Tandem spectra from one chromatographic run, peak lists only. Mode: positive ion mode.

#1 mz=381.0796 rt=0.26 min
381.0771 (999), 126.0539 (40), 366.1063 (37)

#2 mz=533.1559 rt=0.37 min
362.0970 (999), 272.0657 (523), 191.0394 (386), 353.0931 (373), 281.0707 (299), 263.0605 (266), 200.0434 (219), 182.0339 (217), 321.0511 (147), 344.0847 (146), 363.0997 (119), 279.0393 (80), 261.0314 (78), 363.0614 (52), 251.0615 (51), 381.0729 (45), 323.0775 (41), 209.0471 (40)

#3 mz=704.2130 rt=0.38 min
365.1057 (999), 362.0973 (326), 163.0605 (159), 325.1134 (68), 366.1088 (65), 145.0495 (57), 353.0912 (49), 272.0659 (28), 363.0995 (25), 281.0722 (25), 204.0861 (24), 343.1235 (21), 127.0398 (16), 164.0628 (14), 138.0557 (12), 263.0610 (11), 344.0875 (10), 186.0757 (10)

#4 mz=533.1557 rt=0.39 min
362.0973 (999), 272.0659 (484), 353.0909 (473), 191.0402 (394), 263.0602 (303), 281.0695 (285), 200.0453 (281), 182.0339 (176), 321.0494 (157), 279.0385 (121), 344.0878 (92), 363.0979 (90), 261.0286 (80), 97.0298 (55), 332.0836 (55), 251.0603 (54), 363.0615 (48), 242.0565 (47)

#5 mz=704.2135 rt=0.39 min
365.1059 (999), 362.0970 (338), 163.0604 (185), 366.1091 (64), 325.1118 (63), 353.0929 (57), 145.0490 (52), 272.0663 (27), 363.1002 (24), 281.0696 (22), 343.1226 (20), 204.0869 (17), 263.0616 (14), 326.1164 (12), 164.0641 (11), 364.0944 (10)

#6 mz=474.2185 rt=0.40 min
132.1030 (999), 86.0975 (405), 145.0502 (202), 163.0614 (117), 133.0634 (99), 191.0408 (94), 133.1097 (80), 127.0509 (78), 134.0477 (75), 116.0296 (71), 109.0337 (68), 241.0200 (66), 243.0762 (66), 146.0220 (66), 132.1298 (63), 263.0621 (62), 365.1080 (61), 119.0066 (59)

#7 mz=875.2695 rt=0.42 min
362.0974 (999), 533.1565 (160), 363.0997 (100), 533.6542 (68), 353.0923 (52), 534.1583 (28), 281.0710 (24), 364.0911 (21), 272.0663 (17)

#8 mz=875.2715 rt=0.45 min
362.0967 (999), 533.1526 (114), 363.1006 (62), 533.6562 (45), 353.0907 (44), 364.0965 (21), 534.1575 (17), 272.0687 (11), 281.0697 (11)

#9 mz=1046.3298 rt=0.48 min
362.0972 (999), 533.1547 (435), 533.6562 (186), 365.1056 (132), 325.1159 (69), 363.1011 (61), 534.1594 (59), 163.0588 (57), 343.1245 (50), 364.0965 (22), 366.1375 (22), 145.0510 (14), 353.0885 (14), 704.2089 (14), 534.6632 (13), 326.1148 (12)

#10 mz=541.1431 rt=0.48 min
277.0010 (999), 397.0415 (408), 379.0349 (258), 275.0013 (195), 295.0089 (177), 319.0098 (164), 271.0432 (146), 398.0435 (143), 337.0205 (143), 288.9975 (132), 216.9830 (115), 270.9995 (99), 361.0853 (97), 278.0066 (95), 307.0248 (89), 198.9695 (84), 377.0392 (74), 234.9904 (68)

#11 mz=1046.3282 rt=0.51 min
362.0971 (999), 533.1550 (418), 365.1065 (184), 533.6572 (180), 363.0992 (83), 163.0609 (63), 343.1200 (55), 325.1128 (48), 534.1527 (43), 366.1380 (29), 534.6655 (20), 364.0993 (19), 326.1164 (18), 353.0936 (18), 145.0491 (12), 365.1642 (11), 366.1061 (11), 535.1482 (11)

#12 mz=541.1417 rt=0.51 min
277.0026 (999), 379.0319 (539), 337.0245 (405), 397.0430 (328), 271.0453 (280), 398.0471 (152), 307.0120 (144), 370.0838 (138), 198.9673 (131), 234.9910 (129), 145.0466 (128), 97.0286 (124), 217.9789 (114), 138.0548 (111), 295.0135 (109), 163.0600 (102), 279.0380 (102), 289.0013 (98)

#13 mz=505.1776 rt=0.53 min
120.0810 (999), 166.0851 (468), 149.0607 (113), 111.0410 (83), 163.0596 (77), 191.0351 (76), 131.0466 (74), 103.0571 (62), 181.0513 (59), 98.9776 (52), 277.0705 (52), 98.0600 (51), 104.1048 (46), 129.0580 (45), 171.0584 (45), 127.0395 (41), 264.0702 (41), 220.0395 (40)

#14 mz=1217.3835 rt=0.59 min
362.0977 (999), 533.1553 (996), 533.6575 (241), 365.1042 (189), 704.2164 (167), 343.1241 (125), 534.1608 (81), 366.1316 (73), 325.1151 (67), 876.2994 (63), 163.0580 (62), 534.6523 (60), 363.1071 (53), 360.1543 (49), 704.7010 (40), 877.2845 (31), 362.1514 (31), 204.0886 (30)

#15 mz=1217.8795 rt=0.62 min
362.0965 (999), 533.1556 (859), 533.6577 (441), 365.1041 (181), 360.1473 (140), 534.1584 (128), 704.7061 (116), 363.0978 (102), 876.3057 (100), 343.1312 (93), 704.2071 (92), 325.1133 (85), 344.1255 (80), 535.1484 (70), 705.2120 (63), 534.6656 (41), 528.1163 (37), 344.0840 (34)

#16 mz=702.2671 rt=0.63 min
362.0969 (999), 163.0607 (281), 325.1135 (147), 365.1069 (146), 353.0945 (146), 145.0493 (122), 272.0652 (107), 281.0720 (72), 363.0992 (55), 263.0591 (52), 343.1246 (47), 344.0866 (43), 127.0399 (24), 321.0494 (23), 332.0844 (22), 97.0285 (21), 326.1206 (19), 191.0404 (19)

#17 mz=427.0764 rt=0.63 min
279.0369 (999), 261.0273 (734), 201.0083 (202), 237.0310 (190), 170.9982 (167), 213.0105 (159), 179.0213 (123), 219.0166 (122), 321.0514 (110), 177.0026 (87), 243.0142 (87), 272.0629 (86), 189.0139 (81), 158.9964 (80), 152.9839 (79), 280.0369 (71), 297.0657 (67), 186.0147 (64)

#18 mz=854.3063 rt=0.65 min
511.1640 (999), 204.0865 (495), 512.1682 (192), 366.1400 (172), 365.1034 (167), 168.0677 (135), 186.0751 (77), 145.0693 (71), 205.0910 (57), 367.1458 (54), 138.0573 (49), 321.0497 (47), 376.0287 (40), 295.0087 (37), 313.0724 (35), 480.1488 (35), 126.0524 (29), 362.1046 (26)

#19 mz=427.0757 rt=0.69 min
261.0305 (999), 279.0393 (988), 219.0196 (279), 177.0095 (230), 185.0125 (194), 189.0100 (188), 201.0048 (172), 195.0178 (161), 237.0300 (136), 263.0638 (124), 262.0290 (119), 280.0397 (116), 321.0522 (101), 275.0874 (99), 116.9862 (91), 303.0587 (86), 182.9966 (82), 97.0291 (77)

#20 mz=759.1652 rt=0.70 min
483.1022 (999), 321.0514 (482), 435.0535 (463), 603.1486 (400), 279.0368 (368), 484.1083 (261), 261.0287 (235), 419.0498 (143), 604.1473 (138), 417.0514 (125), 313.0595 (116), 393.0769 (89), 322.0555 (84), 474.0837 (83), 565.1309 (72), 447.4939 (72), 543.1171 (71), 437.0596 (68)

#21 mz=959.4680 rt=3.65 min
286.1764 (999), 211.1442 (322), 183.1478 (261), 287.1785 (195), 858.9326 (81), 912.1815 (76), 171.0789 (71), 825.7026 (68), 184.1502 (66), 170.1194 (63), 724.8198 (62), 900.4467 (61), 580.9186 (60), 187.1467 (58), 807.6899 (57), 859.4108 (56), 217.0844 (55), 241.0794 (55)

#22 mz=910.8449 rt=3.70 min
286.1768 (999), 233.1617 (208), 211.1452 (178), 183.1511 (177), 120.0813 (106), 189.1224 (103), 184.1568 (80), 287.1736 (74), 261.1646 (70), 419.7460 (57), 233.0787 (55), 284.1658 (54), 185.1635 (49), 243.1466 (49), 740.5802 (46), 721.8875 (46), 302.1652 (44), 240.1308 (43)

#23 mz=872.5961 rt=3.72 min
286.1768 (999), 157.1316 (468), 183.1481 (222), 129.1012 (218), 211.1407 (146), 184.1505 (146), 227.0637 (107), 101.0685 (95), 244.0918 (86), 428.2265 (85), 287.1815 (84), 143.1213 (75), 86.0974 (73), 189.1227 (72), 609.9775 (68), 831.6021 (68), 158.1381 (65), 385.2454 (63)

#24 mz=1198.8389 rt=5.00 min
226.1201 (999), 687.3809 (697), 687.8806 (652), 436.2577 (350), 183.1510 (272), 323.1713 (251), 624.3754 (243), 688.3861 (220), 598.3061 (217), 1059.6195 (201), 511.2928 (167), 512.2859 (153), 211.1445 (144), 469.2778 (142), 212.1449 (138), 688.8809 (135), 1190.6740 (133), 1060.6107 (128)

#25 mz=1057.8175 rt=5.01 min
226.1187 (999), 211.1436 (546), 183.1507 (319), 323.1731 (275), 198.1255 (225), 511.2888 (224), 169.1307 (218), 327.1672 (209), 226.1547 (195), 436.2546 (174), 129.1009 (172), 507.2234 (167), 354.1777 (165), 136.0747 (164), 598.2977 (163), 863.4646 (149), 624.3766 (143), 282.1791 (138)

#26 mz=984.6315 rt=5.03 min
226.1190 (999), 183.1496 (504), 211.1457 (299), 354.1753 (293), 624.3686 (287), 640.3746 (285), 323.1716 (262), 110.0735 (259), 327.1662 (229), 507.2223 (184), 198.1241 (165), 862.4791 (156), 729.4095 (155), 436.2566 (153), 226.1579 (145), 227.1214 (144), 598.3082 (139), 260.1055 (136)

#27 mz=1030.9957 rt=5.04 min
226.1190 (999), 323.1656 (270), 211.1459 (258), 183.1482 (256), 436.2483 (183), 598.3047 (181), 244.1654 (174), 327.1631 (170), 511.2919 (158), 299.2029 (153), 470.2441 (150), 198.1221 (146), 169.1343 (143), 186.0782 (141), 697.3660 (131), 257.1263 (126), 507.2182 (126), 181.0991 (124)

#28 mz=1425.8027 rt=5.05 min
226.1182 (999), 436.2563 (872), 183.1507 (301), 470.2449 (259), 598.3021 (240), 1059.6161 (238), 624.3723 (237), 327.1639 (230), 211.1456 (229), 697.3619 (227), 437.2606 (221), 440.2550 (220), 640.3741 (209), 323.1755 (196), 946.5356 (190), 1190.6582 (181), 511.2853 (168), 1189.9011 (164)

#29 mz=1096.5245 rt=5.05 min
226.1182 (999), 183.1497 (577), 211.1452 (416), 436.2592 (332), 323.1724 (312), 511.2897 (299), 354.1751 (289), 598.3085 (241), 440.2533 (214), 169.1335 (202), 309.1541 (190), 110.0711 (181), 339.1999 (181), 533.3102 (178), 624.3707 (178), 507.2230 (173), 470.2464 (169), 862.4792 (166)

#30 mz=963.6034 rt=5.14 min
226.1180 (999), 183.1498 (383), 211.1441 (376), 115.0856 (314), 578.2977 (221), 226.1537 (220), 354.1811 (220), 101.0722 (213), 198.1235 (211), 367.2368 (204), 323.1747 (187), 511.2903 (176), 327.1623 (175), 120.0792 (166), 436.2554 (157), 453.2425 (155), 169.1318 (153), 340.1663 (147)

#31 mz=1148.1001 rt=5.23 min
226.1190 (999), 436.2569 (640), 203.1210 (610), 211.1461 (576), 323.1722 (497), 624.3712 (431), 155.1192 (425), 598.3040 (359), 1059.6130 (349), 511.2860 (338), 169.1326 (335), 110.0726 (332), 197.1282 (284), 533.3057 (275), 101.0710 (266), 305.1640 (258), 507.2253 (258), 1144.6660 (256)

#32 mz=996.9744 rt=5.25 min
226.1188 (999), 183.1505 (422), 268.1310 (379), 323.1710 (364), 211.1439 (345), 381.2146 (344), 624.3743 (342), 354.1781 (339), 511.2858 (302), 327.1666 (265), 115.0880 (250), 436.2528 (248), 507.2266 (230), 286.1411 (221), 697.3701 (206), 453.2460 (205), 399.2192 (203), 452.2865 (186)

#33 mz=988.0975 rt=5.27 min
226.1170 (999), 211.1430 (708), 183.1512 (512), 354.1771 (400), 624.3785 (383), 598.3087 (374), 640.3684 (335), 436.2637 (310), 511.2867 (281), 453.2415 (264), 245.1281 (259), 339.2074 (228), 606.3566 (222), 507.2191 (219), 323.1700 (201), 115.0872 (197), 408.2542 (191), 309.1576 (185)

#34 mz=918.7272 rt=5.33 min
226.1195 (999), 183.1469 (601), 211.1438 (330), 323.1704 (322), 436.2558 (321), 325.1940 (245), 511.2807 (216), 624.3783 (216), 640.3963 (216), 233.1346 (208), 252.1082 (205), 354.1785 (203), 245.1288 (197), 205.1212 (191), 440.2423 (185), 268.1286 (172), 584.3282 (170), 217.1384 (167)

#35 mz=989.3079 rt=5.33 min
226.1203 (999), 211.1437 (463), 183.1506 (363), 436.2626 (306), 354.1779 (283), 640.3852 (235), 181.0958 (232), 598.3189 (225), 199.1128 (221), 327.1703 (216), 470.2486 (213), 507.2204 (210), 624.3644 (205), 776.4689 (194), 440.2573 (193), 323.1742 (185), 294.1835 (175), 640.9118 (171)

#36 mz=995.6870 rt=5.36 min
226.1201 (999), 211.1456 (384), 624.3791 (282), 169.1316 (281), 268.1325 (271), 136.0801 (262), 340.1652 (250), 183.1477 (212), 354.1779 (206), 198.1222 (203), 197.1295 (195), 429.2404 (195), 327.1652 (191), 217.1312 (180), 923.4793 (175), 252.1055 (170), 448.2324 (168), 426.2468 (167)

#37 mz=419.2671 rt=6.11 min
265.1324 (999), 247.1221 (562), 229.1136 (202), 211.0990 (128), 283.1432 (111), 266.1368 (99), 248.1240 (47), 419.2660 (29), 401.2623 (22), 267.1369 (16), 212.1020 (15), 247.2223 (13), 339.2227 (12)

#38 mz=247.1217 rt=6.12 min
247.1217 (999), 229.1102 (698), 211.0999 (410), 155.1441 (169), 181.0488 (140), 163.0250 (135), 219.0870 (135), 133.0328 (132), 134.0653 (132), 229.1478 (127), 202.0908 (101), 228.0226 (101), 217.0763 (100), 223.1734 (98)

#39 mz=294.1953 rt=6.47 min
275.1517 (999), 149.0140 (401), 257.1439 (386), 167.0226 (290), 239.1310 (243), 276.1569 (230), 223.0511 (178), 131.0040 (159), 112.9897 (84), 153.0081 (84), 182.8652 (72), 273.1123 (71), 186.0897 (69), 84.9676 (68), 150.0787 (68), 86.9763 (66), 95.0858 (65), 240.1074 (65)

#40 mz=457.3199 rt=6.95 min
275.1531 (999), 293.1641 (496), 257.1420 (216), 239.1315 (150), 276.1555 (110), 277.1867 (74), 311.1743 (71), 294.1684 (45), 258.1456 (26), 277.1551 (20), 240.1449 (15), 278.1860 (13), 295.1704 (12), 353.1962 (12), 316.1785 (11), 241.1639 (11), 259.1416 (10), 312.1835 (10)

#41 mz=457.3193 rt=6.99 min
275.1532 (999), 293.1635 (481), 257.1416 (222), 276.1567 (161), 277.1834 (68), 239.1307 (61), 311.1754 (55), 294.1658 (50), 341.2129 (33), 278.1851 (23), 295.1722 (18), 260.1785 (16), 258.1494 (12), 298.1667 (12), 174.9586 (12), 259.1697 (12), 275.3444 (11), 217.0757 (11)

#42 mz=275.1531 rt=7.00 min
275.1532 (999), 257.1413 (309), 239.1321 (205), 258.1437 (49), 240.1383 (35), 134.0865 (28), 206.9373 (26), 198.1401 (25), 165.0411 (23), 151.0273 (21), 155.0403 (21), 233.0689 (19), 175.9395 (19), 179.0229 (19), 195.1668 (19), 199.1293 (19), 215.0129 (19), 104.9951 (18)

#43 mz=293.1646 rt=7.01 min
275.1528 (999), 293.1656 (527), 239.1312 (180), 257.1415 (171), 276.1559 (70), 258.1509 (55), 91.0578 (42), 228.1515 (34), 145.1017 (33), 172.0855 (32), 208.1045 (30), 185.0474 (27), 193.0268 (27), 181.0362 (26), 274.7922 (25), 235.1752 (25), 240.1359 (25), 276.2060 (25)

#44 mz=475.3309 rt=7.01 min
275.1542 (999), 293.1635 (504), 257.1423 (274), 239.1336 (175), 276.1551 (100), 311.1692 (70), 294.1900 (65), 279.0381 (55), 307.1164 (46), 263.0462 (43), 224.9080 (43), 473.1538 (40), 472.3281 (39), 297.2382 (36), 279.2352 (36), 228.9800 (36), 438.8626 (36), 473.3405 (35)

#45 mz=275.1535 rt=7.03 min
275.1530 (999), 257.1416 (270), 239.1311 (205), 240.1347 (78), 258.1441 (40), 226.1589 (35), 203.0636 (26), 131.0869 (25), 129.0714 (23), 99.9824 (23), 214.1024 (23), 115.0047 (22), 249.1118 (21), 131.9752 (21), 120.0733 (21), 175.0464 (20), 208.1085 (20), 89.9636 (19)

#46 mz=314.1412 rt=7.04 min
275.1525 (999), 293.1661 (328), 149.0631 (243), 239.1336 (238), 257.1433 (233), 105.0317 (146), 276.1536 (125), 90.9478 (111), 271.0959 (103), 269.0800 (96), 272.1091 (85), 219.1709 (83), 150.0593 (75), 271.1306 (75), 123.1189 (74), 225.9210 (71), 253.0938 (69), 155.0198 (69)

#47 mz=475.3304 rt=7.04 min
275.1527 (999), 293.1611 (304), 257.1423 (156), 294.1649 (54), 239.1297 (49), 276.1560 (41), 277.1611 (40), 373.7949 (36), 294.1034 (35), 258.1448 (31), 144.0949 (30), 311.1731 (28), 407.2736 (25), 121.0649 (24), 457.3227 (23), 170.9532 (23), 340.0066 (23), 319.9931 (23)

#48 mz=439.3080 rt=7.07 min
275.1534 (999), 293.1646 (374), 257.1431 (124), 294.1650 (117), 239.1260 (115), 351.1769 (83), 276.1561 (78), 142.9475 (76), 437.1858 (75), 421.1971 (73), 279.7836 (71), 189.0829 (62), 371.0786 (61), 79.0554 (60), 412.2200 (57), 345.2250 (57), 267.0618 (56), 345.1265 (56)

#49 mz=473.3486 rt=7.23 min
303.1852 (999), 223.0501 (816), 359.2103 (747), 377.2212 (505), 322.2271 (491), 217.1270 (463), 285.1729 (348), 167.0234 (305), 149.0128 (279), 321.1943 (260), 304.1860 (233), 267.1624 (216), 322.7258 (194), 131.0018 (169), 112.0279 (130), 185.0327 (103), 360.2132 (101), 285.2437 (94)

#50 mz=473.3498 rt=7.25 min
303.1828 (999), 223.0495 (730), 359.2084 (578), 377.2203 (547), 322.2308 (507), 217.1292 (473), 167.0233 (265), 267.1588 (236), 304.1861 (220), 149.0117 (206), 131.0011 (190), 112.0277 (175), 321.1947 (168), 109.1033 (152), 285.1781 (135), 224.0554 (128), 226.1282 (124), 378.2276 (121)

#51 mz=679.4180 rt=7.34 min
303.1842 (999), 359.2154 (338), 569.4073 (331), 304.1844 (298), 285.1770 (205), 341.2029 (193), 184.0800 (162), 377.2207 (157), 570.4269 (149), 376.2540 (146), 321.1914 (137), 311.1902 (118), 267.1660 (102), 365.1024 (98), 433.2434 (97), 375.2483 (87), 375.1191 (76), 223.0558 (70)

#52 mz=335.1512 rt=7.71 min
317.1784 (999), 170.9959 (399), 189.0070 (396), 140.9828 (316), 174.9869 (223), 318.1841 (206), 203.0233 (177), 186.9984 (175), 331.1384 (172), 225.0443 (170), 150.0636 (163), 165.0057 (144), 297.1367 (137), 157.0161 (134), 161.0123 (132), 189.0438 (128), 131.0003 (126), 281.0904 (125)

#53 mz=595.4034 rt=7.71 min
335.1901 (999), 317.1790 (805), 336.1955 (238), 318.1813 (117), 319.1630 (59), 353.2009 (50), 283.1357 (37), 301.1465 (32), 339.1707 (32), 301.2007 (29), 337.1677 (29), 105.0380 (20), 337.1950 (20), 329.1942 (20), 199.0280 (19), 321.2014 (18), 317.9794 (17), 335.2492 (17)

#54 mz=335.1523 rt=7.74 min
317.1802 (999), 130.9986 (519), 149.0583 (267), 318.1838 (256), 142.9993 (255), 174.9999 (233), 163.0056 (226), 144.9964 (222), 184.9865 (193), 203.0194 (189), 167.0006 (169), 333.1496 (168), 331.1328 (166), 140.9816 (164), 191.0108 (156), 142.9730 (155), 269.0827 (150), 168.9829 (145)

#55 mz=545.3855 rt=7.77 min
335.1895 (999), 317.1787 (646), 336.1963 (172), 318.1836 (82), 184.0709 (54), 337.2171 (44), 307.2122 (41), 353.1935 (38), 219.0223 (33), 231.1280 (32), 263.0204 (30), 250.1069 (29), 397.3010 (29), 128.9600 (28), 257.0266 (28), 370.1881 (26), 140.0679 (26), 239.0980 (25)

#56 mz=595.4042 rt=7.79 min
335.1900 (999), 317.1800 (741), 336.1967 (181), 318.1828 (126), 354.2073 (60), 323.1951 (58), 319.1697 (56), 245.1034 (45), 301.1929 (45), 327.1669 (41), 337.2406 (38), 369.9702 (38), 174.9872 (37), 335.1464 (37), 337.2013 (36), 324.2038 (35), 338.2241 (35), 95.0840 (34)

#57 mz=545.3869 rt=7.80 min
335.1892 (999), 317.1797 (784), 318.1833 (252), 336.1945 (204), 337.1947 (91), 301.1982 (77), 453.8437 (48), 323.8755 (42), 335.2485 (40), 355.2361 (40), 353.1970 (37), 107.0852 (37), 319.1831 (37), 428.8486 (35), 191.0422 (34), 193.0355 (34), 179.0207 (32), 366.1658 (32)

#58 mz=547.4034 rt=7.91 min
311.1899 (999), 329.2014 (949), 293.1803 (298), 312.1928 (168), 330.2049 (147), 294.1817 (63), 313.1959 (29), 329.1581 (27), 331.1982 (20), 408.2987 (17), 347.2080 (16), 370.2390 (15), 544.4232 (15), 523.2253 (14), 334.1751 (14), 320.0099 (14), 224.0724 (13), 223.0707 (13)

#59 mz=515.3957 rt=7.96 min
350.2568 (999), 331.2145 (981), 223.0506 (851), 387.2416 (600), 231.1448 (479), 313.2060 (424), 405.2512 (409), 350.7589 (319), 295.1970 (232), 332.2216 (194), 149.0123 (181), 167.0228 (176), 112.0288 (162), 349.2277 (140), 131.0028 (133), 388.2466 (119), 406.2688 (111), 313.2744 (93)

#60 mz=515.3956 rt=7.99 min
331.2150 (999), 350.2596 (717), 231.1425 (654), 387.2419 (527), 223.0497 (392), 313.2079 (270), 112.0289 (251), 405.2513 (248), 350.7576 (211), 314.2025 (167), 149.0141 (154), 295.1939 (135), 332.2219 (134), 131.0022 (132), 167.0249 (114), 313.2686 (103), 351.2588 (100), 103.0295 (65)

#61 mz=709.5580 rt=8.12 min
379.2825 (999), 353.2672 (353), 380.2847 (276), 354.2683 (103), 381.2872 (50), 184.0740 (29), 337.1656 (22), 203.0300 (12), 379.3623 (11), 229.0372 (11), 351.2517 (11), 339.1631 (11)

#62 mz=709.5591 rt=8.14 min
379.2829 (999), 353.2665 (327), 380.2839 (243), 354.2718 (93), 337.1690 (38), 184.0739 (35), 381.2870 (29), 355.2695 (23), 339.1616 (16), 351.2545 (13), 325.2123 (12), 353.3292 (12), 436.3270 (11), 170.9947 (11)

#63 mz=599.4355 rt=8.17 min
337.2053 (999), 319.1933 (249), 355.2181 (220), 338.2084 (169), 320.1982 (69), 356.2204 (46), 321.2273 (26), 339.2095 (23), 360.2211 (18), 357.2449 (16), 509.2715 (16), 339.2572 (15), 225.0516 (14), 322.2246 (12), 337.3274 (12), 359.2391 (12), 182.8996 (11), 341.2361 (11)

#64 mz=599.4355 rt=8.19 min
337.2046 (999), 319.1939 (243), 338.2067 (238), 355.2169 (225), 356.2162 (73), 320.1975 (46), 339.2343 (39), 321.2278 (26), 339.1987 (18), 506.3656 (14), 155.0384 (13), 319.2526 (12), 189.0417 (11), 133.9807 (11), 338.2808 (11), 184.9667 (10), 133.0656 (10)

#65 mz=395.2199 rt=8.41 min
174.9901 (999), 189.0070 (819), 177.0028 (533), 170.9939 (356), 173.0103 (336), 157.0168 (282), 185.0089 (281), 116.9788 (274), 217.0346 (263), 130.9993 (253), 158.9964 (248), 163.0260 (228), 187.0064 (212), 148.9613 (211), 203.0176 (204), 367.2019 (198), 313.1645 (196), 199.0267 (191)

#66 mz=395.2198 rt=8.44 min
189.0072 (999), 174.9892 (905), 148.9632 (632), 173.0107 (610), 185.0108 (534), 191.0027 (486), 367.1971 (475), 170.9953 (418), 177.0060 (369), 176.9865 (349), 199.0267 (301), 209.0836 (285), 157.0176 (268), 131.0030 (266), 116.9823 (255), 158.9961 (250), 195.0655 (226), 161.0081 (220)

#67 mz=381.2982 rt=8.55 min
189.0058 (999), 174.9894 (568), 185.0105 (538), 170.9963 (483), 199.0255 (440), 203.0217 (399), 157.0155 (386), 176.9880 (334), 181.0527 (308), 149.0109 (253), 142.9993 (235), 191.0016 (224), 217.0364 (215), 161.0126 (212), 172.9886 (205), 205.0216 (196), 153.0201 (191), 167.0387 (174)

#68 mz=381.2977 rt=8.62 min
189.0047 (999), 185.0119 (603), 174.9912 (601), 381.2973 (484), 199.0282 (366), 176.9830 (354), 187.0055 (340), 203.0206 (340), 131.0008 (321), 170.9964 (295), 191.0031 (291), 142.9992 (281), 161.0087 (280), 153.0244 (252), 157.0164 (242), 181.0505 (238), 167.0369 (204), 173.0289 (194)

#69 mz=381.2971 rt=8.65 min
189.0062 (999), 174.9895 (949), 185.0109 (629), 170.9951 (482), 203.0213 (445), 140.9847 (336), 171.0339 (323), 199.0240 (310), 157.0151 (309), 153.0216 (302), 201.0228 (283), 191.0014 (278), 195.0679 (273), 213.0400 (266), 172.9898 (260), 183.0460 (236), 187.0104 (215), 169.0177 (211)

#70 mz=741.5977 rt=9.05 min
603.5344 (999), 604.5386 (292), 741.5999 (233), 184.0741 (114), 341.3051 (52), 263.2408 (51), 739.5762 (42), 337.2726 (36), 601.5102 (34), 306.2835 (34), 97.1027 (33), 600.5072 (31), 599.4933 (27), 439.3751 (24), 605.5452 (24), 107.0832 (24), 335.1356 (23), 308.2985 (22)

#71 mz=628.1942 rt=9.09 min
355.0685 (999), 223.0626 (849), 356.0705 (605), 299.0610 (576), 285.0086 (547), 225.0435 (545), 359.0284 (314), 357.0688 (254), 267.0013 (251), 286.0139 (208), 281.0509 (180), 297.0831 (153), 371.0957 (139), 207.0417 (135), 373.0753 (132), 224.0690 (127), 300.0605 (125), 429.0929 (124)

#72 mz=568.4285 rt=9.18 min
310.3109 (999), 282.2810 (437), 311.3116 (320), 185.1309 (206), 283.2860 (206), 281.2916 (135), 158.1048 (106), 171.1187 (100), 299.3081 (96), 217.1599 (96), 328.3397 (88), 284.2863 (79), 175.1510 (79), 266.2043 (73), 195.1178 (68), 211.1490 (68), 253.1638 (62), 145.1027 (61)

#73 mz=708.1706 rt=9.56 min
184.0743 (999), 708.1733 (994), 301.0570 (279), 360.0307 (253), 357.0717 (134), 225.0629 (125), 185.0762 (120), 355.0677 (119), 361.0214 (117), 167.0542 (115), 358.0613 (111), 300.0634 (111), 375.0926 (104), 300.0808 (102), 362.0497 (90), 299.0635 (83), 359.0614 (83), 227.0187 (77)

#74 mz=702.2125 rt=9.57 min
355.0686 (999), 299.0627 (592), 184.0746 (557), 223.0629 (413), 359.0285 (406), 285.0128 (337), 356.0733 (271), 371.0995 (258), 225.0454 (241), 167.0567 (204), 429.0923 (187), 300.0603 (156), 341.0184 (149), 281.0540 (147), 357.0693 (126), 360.0268 (110), 224.0634 (105), 445.1222 (98)

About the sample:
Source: Homo sapiens
MS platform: maXis
Sample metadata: extract: methanol-water (4:1); method: positive ESI, C18 RP-UPLC, maXis Impact, 10 uL injection; material: breast milk; clinical group: healthy
